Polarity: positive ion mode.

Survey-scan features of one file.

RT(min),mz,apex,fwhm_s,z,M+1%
17.91,230.874,5.5e1,4,-,-
17.91,158.003,5.2e1,9,-,-
17.91,294.864,5.1e1,4,-,-
17.92,146.980,5.9e1,6,-,-
17.92,242.887,3.7e1,9,-,-
17.93,271.889,7.8e1,7,-,-
17.93,330.794,6.4e1,7,-,-
17.95,306.888,5.6e1,2,-,-
17.95,265.875,4.6e1,5,-,-
17.95,116.973,3.8e1,5,-,-
17.95,262.877,3.8e1,7,-,-
17.95,179.991,3.8e1,3,-,-
17.95,122.967,5.7e1,11,-,-
17.95,406.790,3.5e1,3,-,-
17.95,264.874,3.5e1,6,-,-
17.96,139.964,1.6e2,40,-,-
17.96,112.959,1.3e2,12,-,-
17.96,318.792,4.4e1,6,-,-
17.96,279.855,4.3e1,2,-,-
17.96,410.786,3.6e1,4,-,-
17.96,386.833,3.5e1,3,-,-
17.97,303.879,6.1e1,5,-,-
17.97,260.879,5.6e1,5,-,-
17.97,365.789,4.8e1,10,-,-
17.98,110.019,1.1e2,10,-,-
17.98,485.710,4.5e1,2,-,-
17.98,409.773,4.2e1,6,-,-
17.98,406.781,4.1e1,3,-,-
17.99,277.857,5.8e1,5,-,-
17.99,482.702,4.1e1,4,-,-
18.00,149.937,1.0e2,12,-,-
18.00,363.787,9.8e1,11,-,-
18.00,481.709,5.8e1,5,-,-
18.00,270.877,5.1e1,4,-,-
18.00,285.897,5.0e1,12,-,-
18.00,407.769,4.5e1,3,-,-
18.00,402.762,4.3e1,4,-,-
18.00,470.699,3.6e1,4,-,-
18.00,114.224,3.4e1,12,-,-
18.01,147.937,1.1e2,19,-,-
18.01,156.972,6.6e1,7,-,-
18.01,480.692,6.6e1,4,-,-
18.01,131.976,5.4e1,7,-,-
18.01,245.863,3.7e1,4,-,-
18.01,408.781,8.3e1,10,-,-
18.01,304.891,6.7e1,6,-,-
18.01,364.775,4.1e1,6,-,-
18.01,599.631,3.5e1,6,-,-
18.02,111.970,1.8e2,18,-,-
18.02,289.887,8.7e1,16,-,-
18.02,593.621,3.9e1,7,-,-
18.02,477.696,3.9e1,4,-,-
18.02,544.677,3.6e1,6,-,-
18.02,291.879,3.6e1,8,-,-
18.02,114.280,3.5e1,11,-,-
18.03,300.874,1.3e2,18,-,-
18.03,256.854,1.2e2,2,-,-
18.03,299.875,6.7e1,9,-,-
18.03,475.689,3.6e1,6,-,-
18.04,257.854,1.5e2,7,-,-
18.04,244.868,8.6e1,11,-,-
18.04,404.764,7.2e1,3,-,-
18.04,399.749,6.8e1,23,-,-
18.04,383.832,5.4e1,5,-,-
18.05,126.966,4.3e1,4,-,-
18.05,501.669,3.7e1,5,-,-
18.06,255.857,8.8e1,8,-,-
18.06,303.864,6.4e1,9,-,-
18.06,396.754,3.7e1,8,-,-
18.06,682.567,3.5e1,9,-,-
18.07,256.856,1.4e2,15,-,-
18.07,253.855,1.1e2,25,-,-
18.07,294.872,6.2e1,12,-,-
18.07,288.887,4.5e1,5,-,-
18.07,516.680,3.8e1,7,-,-
18.07,302.863,1.0e2,13,-,-
18.07,298.867,9.6e1,23,-,-
18.07,285.892,5.0e1,6,-,-
18.07,661.562,4.2e1,6,-,-
18.08,403.750,8.0e1,18,-,-
18.08,401.746,6.9e1,4,-,-
18.08,481.705,4.8e1,6,-,-
18.08,440.762,4.6e1,11,-,-
18.08,477.682,4.4e1,7,-,-
18.08,377.839,4.0e1,8,-,-
18.08,517.677,3.8e1,4,-,-
18.09,480.697,6.8e1,6,-,-
18.09,442.760,5.6e1,4,-,-
18.09,409.757,4.4e1,9,-,-
18.09,832.444,3.9e1,5,-,-
18.09,662.564,3.6e1,15,-,-
18.10,404.756,7.1e1,6,-,-
18.10,297.877,6.7e1,11,-,-
18.10,296.871,5.4e1,11,-,-
18.10,443.762,5.2e1,11,-,-
18.10,453.775,4.3e1,6,-,-
18.10,145.930,4.2e1,8,-,-
18.10,291.885,3.7e1,4,-,-
18.10,281.854,3.6e1,8,-,-
18.11,130.968,1.7e2,23,-,-
18.11,405.754,6.5e1,6,-,-
18.11,441.757,5.7e1,3,-,-
18.11,381.833,5.7e1,4,-,-
18.11,548.647,4.4e1,3,-,-
18.11,550.642,3.7e1,3,-,-
18.11,551.639,3.7e1,6,-,-
18.12,255.853,8.2e1,16,-,-
18.12,402.744,7.3e1,7,-,-
18.12,301.856,5.7e1,7,-,-
18.12,131.974,5.3e1,13,-,-
18.12,491.723,4.3e1,5,-,-
18.13,257.852,1.3e2,9,-,-
18.13,149.935,7.7e1,14,-,-
18.13,489.745,5.8e1,4,-,-
18.13,185.986,3.8e1,13,-,-
18.13,657.574,3.6e1,6,-,-
18.13,386.841,7.5e1,11,-,-
18.13,342.812,4.9e1,6,-,-
18.14,154.967,1.2e2,4,-,-
18.14,138.981,7.2e1,4,-,-
18.14,487.736,6.2e1,5,-,-
18.14,378.840,4.6e1,5,-,-
18.14,633.591,3.9e1,5,-,-
18.15,343.813,4.6e1,4,-,-
18.15,277.864,4.5e1,4,-,-
18.15,144.981,3.9e1,6,-,-
18.16,542.647,4.5e1,4,-,-
18.16,359.822,3.5e1,5,-,-
18.17,139.988,1.2e2,46,-,-
18.17,261.861,8.4e1,6,-,-
18.17,401.748,6.9e1,19,-,-
18.17,490.751,4.3e1,5,-,-
18.17,444.770,3.8e1,3,-,-
18.17,117.935,3.5e1,15,-,-
18.18,382.840,1.3e2,46,-,-
18.18,178.988,3.7e1,5,-,-
18.19,259.855,1.7e2,10,-,-
18.19,404.757,6.2e1,14,-,-
18.20,159.969,1.3e2,45,-,-
18.21,294.878,5.5e1,5,-,-
18.21,378.834,5.3e1,3,-,-
18.22,145.929,6.1e1,7,-,-
18.22,546.651,4.5e1,7,-,-
18.22,448.759,4.1e1,7,-,-
18.22,376.834,3.5e1,8,-,-
18.22,440.770,3.4e1,9,-,-
18.23,386.838,9.5e1,11,-,-
18.23,263.867,6.8e1,14,-,-
18.23,303.873,5.3e1,4,-,-
18.23,400.750,4.4e1,9,-,-
18.23,492.742,3.4e1,5,-,-
18.24,385.838,7.4e1,13,-,-
18.24,378.839,7.0e1,4,-,-
18.24,405.748,6.7e1,9,-,-
18.24,377.841,4.6e1,8,-,-
18.24,277.862,3.8e1,2,-,-
18.26,301.851,4.4e1,6,-,-
18.27,449.749,3.5e1,4,-,-
18.27,340.819,3.4e1,9,-,-
18.29,379.842,7.1e1,12,-,-
18.29,487.742,6.4e1,12,-,-
18.29,138.977,6.0e1,12,-,-
18.29,388.841,5.4e1,14,-,-
18.30,304.850,4.4e1,3,-,-
18.30,296.877,4.3e1,5,-,-
18.30,404.748,4.1e1,4,-,-
18.30,347.906,3.7e1,5,-,-
18.30,380.841,1.2e2,31,-,-
18.30,302.858,6.0e1,3,-,-
18.31,403.756,5.9e1,7,-,-
18.31,289.887,4.2e1,7,-,-
18.31,398.754,3.6e1,5,-,-
18.32,384.839,1.0e2,19,-,-
18.32,381.840,9.1e1,47,-,-
18.33,259.853,1.2e2,10,-,-
18.33,256.858,8.3e1,4,-,-
18.33,377.847,5.5e1,3,-,-
18.33,337.818,3.8e1,8,-,-
18.34,385.837,7.1e1,3,-,-
18.34,488.753,5.8e1,9,-,-
18.34,408.774,4.0e1,4,-,-
18.34,345.898,3.8e1,21,-,-
18.36,402.751,5.3e1,3,-,-
18.36,125.968,4.5e1,4,-,-
18.36,147.934,5.3e1,10,-,-
18.36,344.810,4.3e1,6,-,-
18.36,126.965,3.5e1,6,-,-
18.37,378.837,7.6e1,9,-,-
18.37,147.939,7.3e1,7,-,-
18.37,117.934,3.7e1,12,-,-
18.38,388.842,5.1e1,5,-,-
18.38,185.987,3.4e1,18,-,-
18.39,142.991,6.7e1,13,-,-
18.39,339.816,6.2e1,29,-,-
18.40,484.744,3.9e1,4,-,-
18.40,294.871,3.9e1,13,-,-
18.40,486.737,3.8e1,3,-,-
18.41,380.838,1.1e2,12,-,-
18.41,297.868,4.0e1,3,-,-
18.41,340.814,3.9e1,10,-,-
18.42,384.840,1.1e2,22,-,-
18.42,386.840,9.6e1,31,-,-
18.42,256.856,6.5e1,6,-,-
18.42,491.746,6.2e1,19,-,-
18.42,378.841,5.9e1,28,-,-
18.42,490.754,4.6e1,5,-,-
18.42,383.841,1.1e2,42,-,-
18.42,343.811,5.1e1,6,-,-
18.42,489.742,5.0e1,5,-,-
18.43,138.974,6.0e1,6,-,-
18.43,149.934,5.1e1,24,-,-
18.43,345.812,4.7e1,22,-,-
18.43,116.954,3.6e1,9,-,-
18.43,404.748,3.6e1,4,-,-
18.45,258.874,9.7e1,3,-,-
18.45,385.840,7.9e1,16,-,-
18.47,147.941,6.5e1,4,-,-
18.47,145.927,5.1e1,4,-,-
18.48,118.945,4.9e1,14,-,-
18.48,405.745,4.0e1,4,-,-
18.49,130.967,8.3e1,15,-,-
18.49,377.845,4.9e1,3,-,-
18.49,388.845,4.9e1,3,-,-
18.49,302.864,4.4e1,7,-,-
18.50,407.758,4.9e1,4,-,-
18.51,281.050,3.9e1,11,-,-
18.51,402.748,3.7e1,8,-,-
18.52,253.856,5.0e1,8,-,-
18.52,343.809,4.8e1,3,-,-
18.52,488.738,4.7e1,6,-,-
18.53,342.814,5.8e1,24,-,-
18.53,388.840,5.4e1,8,-,-
18.53,297.081,5.0e1,21,-,-
18.54,340.821,4.5e1,4,-,-
18.55,485.748,4.6e1,9,-,-
18.55,261.860,4.2e1,5,-,-
18.55,183.970,3.5e1,7,-,-
18.56,345.817,5.2e1,5,-,-
18.56,257.856,5.1e1,10,-,-
18.56,248.864,4.1e1,5,-,-
18.57,487.757,6.1e1,5,-,-
18.58,256.856,4.4e1,9,-,-
18.58,161.972,3.8e1,23,-,-
18.58,337.817,3.8e1,8,-,-
18.59,142.990,5.5e1,4,-,-
18.59,486.742,4.3e1,9,-,-
18.59,298.864,3.9e1,9,-,-
18.60,382.843,1.0e2,4,-,-
18.60,300.865,5.1e1,5,-,-
18.61,403.751,4.0e1,4,-,-
18.61,146.955,3.6e1,6,-,-
18.62,487.746,5.2e1,18,-,-
18.63,258.875,6.6e1,5,-,-
18.63,297.085,5.7e1,4,-,-
18.63,281.052,4.6e1,6,-,-
18.65,117.961,4.9e1,5,-,-
18.65,144.965,4.1e1,15,-,-
18.66,259.858,6.3e1,5,-,-
18.66,488.745,4.1e1,7,-,-
18.66,491.753,5.1e1,13,-,-
18.66,379.837,4.8e1,5,-,-
18.66,281.049,4.2e1,5,-,-
18.68,343.811,5.3e1,7,-,-
18.70,147.942,7.6e1,4,-,-
18.70,385.844,5.8e1,4,-,-
18.70,253.857,3.5e1,6,-,-
18.71,142.994,6.2e1,9,-,-
18.71,140.952,5.0e1,14,-,-
18.71,281.055,4.5e1,3,-,-
18.71,117.958,4.2e1,9,-,-
18.71,177.054,3.5e1,16,-,-
18.72,340.815,4.2e1,32,-,-
18.73,182.971,1.6e2,11,-,-
18.73,343.816,6.0e1,19,-,-
18.73,489.740,5.7e1,3,-,-
18.73,118.946,4.6e1,17,-,-
18.74,339.817,6.3e1,10,-,-
18.75,259.855,4.4e1,5,-,-
18.75,117.935,3.7e1,13,-,-
18.75,495.747,3.7e1,6,-,-
18.76,384.841,7.7e1,10,-,-
18.76,444.756,3.8e1,5,-,-
18.77,341.810,5.9e1,7,-,-
18.77,281.052,5.1e1,4,-,-
18.77,257.852,4.0e1,3,-,-
18.80,385.840,6.6e1,27,-,-
18.80,377.841,4.1e1,16,-,-
18.82,257.855,3.7e1,9,-,-
18.83,345.814,5.2e1,22,-,-
18.83,341.814,6.3e1,49,-,-
18.83,388.843,3.9e1,5,-,-
18.84,379.843,3.8e1,5,-,-
18.85,489.753,5.3e1,4,-,-
18.85,223.063,4.2e1,7,-,-
18.86,488.747,4.3e1,7,-,-
18.87,344.813,4.8e1,20,-,-
18.89,490.746,3.6e1,5,-,-
18.89,117.980,4.4e1,13,-,-
18.89,246.863,4.3e1,13,-,-
18.89,117.936,4.1e1,23,-,-
18.89,147.956,3.9e1,5,-,-
18.90,386.839,6.8e1,32,-,-
18.90,144.963,4.3e1,8,-,-
18.91,487.738,4.0e1,9,-,-
18.93,380.840,6.7e1,19,-,-
18.93,117.960,4.8e1,27,-,-
18.93,491.756,4.5e1,5,-,-
18.93,379.844,4.3e1,7,-,-
18.95,487.750,4.2e1,6,-,-
18.96,140.954,4.3e1,26,-,-
18.96,118.943,3.9e1,3,-,-
18.97,343.815,5.7e1,23,-,-
18.97,388.838,3.8e1,5,-,-
18.98,382.840,7.2e1,32,-,-
18.99,116.954,5.7e1,36,-,-
18.99,342.816,5.3e1,41,-,-
19.01,384.844,7.2e1,8,-,-
19.01,383.837,5.8e1,7,-,-
19.02,142.994,7.6e1,4,-,-
19.03,147.943,7.2e1,10,-,-
19.04,489.757,4.5e1,5,-,-
19.04,149.934,4.2e1,3,-,-
19.04,378.841,3.7e1,15,-,-
19.06,381.841,4.1e1,4,-,-
19.07,159.966,6.2e1,11,-,-
19.07,147.949,5.3e1,4,-,-
19.07,188.977,4.7e1,6,-,-
19.08,161.971,4.5e1,42,-,-
19.09,281.051,5.7e1,16,-,-
19.09,341.813,5.2e1,8,-,-
19.09,117.979,3.6e1,4,-,-
19.10,144.967,4.1e1,3,-,-
19.12,139.961,4.3e1,5,-,-
19.14,345.811,4.5e1,5,-,-
19.14,185.986,3.6e1,4,-,-
19.15,182.965,1.3e2,22,-,-
19.15,223.068,3.9e1,26,-,-
19.18,149.937,5.0e1,4,-,-
19.19,297.084,7.5e1,31,-,-
19.19,144.965,4.1e1,17,-,-
19.22,344.812,3.6e1,3,-,-
19.23,339.817,4.7e1,13,-,-
19.25,159.970,5.1e1,3,-,-
19.25,146.955,3.6e1,12,-,-
19.28,281.053,5.3e1,8,-,-
19.28,337.820,3.7e1,26,-,-
19.29,117.964,4.8e1,3,-,-
19.29,118.945,3.6e1,15,-,-
19.30,128.953,8.9e1,5,-,-
19.34,487.752,4.4e1,6,-,-
19.38,185.990,3.7e1,7,-,-
19.41,385.842,4.4e1,6,-,-
19.42,341.820,4.9e1,3,-,-
19.42,383.838,4.9e1,13,-,-
